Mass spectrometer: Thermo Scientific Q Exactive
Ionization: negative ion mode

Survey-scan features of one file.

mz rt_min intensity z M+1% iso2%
173.829 1.43 1.6e5 - - -
162.906 1.43 7.2e4 - - -
330.919 1.43 6.0e4 - - -
369.068 1.43 5.0e4 - - -
201.894 1.43 3.6e4 - - -
514.284 1.44 1.3e5 1 32 -
138.890 1.44 9.1e4 - - -
180.860 1.44 7.1e4 - - -
162.773 1.44 6.5e4 - - -
87.020 1.44 5.8e4 - - -
168.030 1.44 5.5e4 - - -
178.859 1.44 5.3e4 - - -
186.925 1.44 5.0e4 - - -
97.965 1.44 4.7e4 - - -
276.978 1.44 4.7e4 - - -
112.004 1.44 3.9e4 - - -
340.943 1.44 3.6e4 - - -
192.049 1.45 1.3e5 - - -
194.956 1.45 1.1e5 - - -
159.905 1.45 1.0e5 - - -
214.988 1.45 8.9e4 - - -
170.829 1.45 5.5e4 - - -
177.860 1.45 5.4e4 - - -
266.804 1.45 5.3e4 - - -
246.913 1.45 4.8e4 - - -
154.934 1.45 3.8e4 - - -
199.896 1.46 1.5e5 - - -
173.004 1.46 8.4e4 - - -
83.001 1.46 7.6e4 - - -
188.035 1.46 7.1e4 - - -
212.839 1.46 4.3e4 - - -
225.026 1.47 3.5e5 - - -
176.981 1.47 8.7e4 - - -
128.892 1.48 1.7e5 - - -
130.889 1.48 1.7e5 - - -
168.914 1.48 1.2e5 - - -
152.884 1.48 1.1e5 - - -
252.941 1.48 1.0e5 - - -
130.957 1.48 9.9e4 - - -
210.931 1.48 7.0e4 - - -
170.911 1.48 6.7e4 - - -
152.937 1.48 5.1e4 - - -
140.035 1.48 3.7e4 - - -
130.996 1.49 2.3e5 - - -
146.867 1.49 1.4e5 - - -
144.870 1.49 1.4e5 - - -
248.973 1.49 9.5e4 - - -
193.108 1.49 5.1e4 - - -
154.881 1.49 4.6e4 - - -
125.024 1.49 3.5e4 - - -
122.061 1.49 3.2e4 - - -
227.023 1.50 1.0e5 - - -
132.886 1.50 5.2e4 - - -
254.938 1.50 4.8e4 - - -
419.329 1.50 4.1e4 - - -
96.009 1.50 3.7e4 - - -
172.106 1.50 3.7e4 - - -
129.031 1.50 2.9e4 - - -
88.015 1.51 3.8e4 - - -
162.982 1.51 3.3e4 - - -
182.046 1.52 4.8e4 - - -
792.531 1.52 3.8e4 - - -
136.991 1.52 3.6e4 - - -
121.039 1.52 2.9e4 - - -
128.933 1.53 3.7e4 - - -
198.954 1.54 1.8e5 - - -
197.958 1.54 5.7e4 - - -
299.259 1.54 3.8e4 - - -
177.860 1.54 3.3e4 - - -
140.964 1.55 3.2e5 - - -
169.017 1.55 7.2e4 - - -
816.531 1.56 8.6e4 1 48 38
148.864 1.56 4.8e4 - - -
110.899 1.56 4.0e4 - - -
164.042 1.56 3.5e4 - - -
140.994 1.57 1.7e5 - - -
139.998 1.57 7.3e4 - - -
136.017 1.57 6.3e4 - - -
86.025 1.57 3.2e4 - - -
142.991 1.58 5.3e4 - - -
130.944 1.58 4.5e4 - - -
82.954 1.58 4.1e4 - - -
250.019 1.59 6.6e4 - - -
135.047 1.59 3.5e4 - - -
276.978 1.59 3.1e4 - - -
242.176 1.59 2.8e4 - - -
93.021 1.60 3.0e4 - - -
96.960 1.61 5.6e4 - - -
158.871 1.61 4.1e4 - - -
149.061 1.62 4.6e4 - - -
406.167 1.63 2.1e5 1 34 -
197.118 1.63 2.8e4 - - -
218.993 1.67 3.4e4 - - -
148.028 1.68 3.8e4 - - -
160.908 1.69 4.8e4 - - -
162.907 1.69 4.2e4 - - -
199.896 1.69 3.3e4 - - -
140.964 1.70 1.7e5 - - -
141.071 1.70 1.6e5 - - -
160.777 1.70 4.6e4 - - -
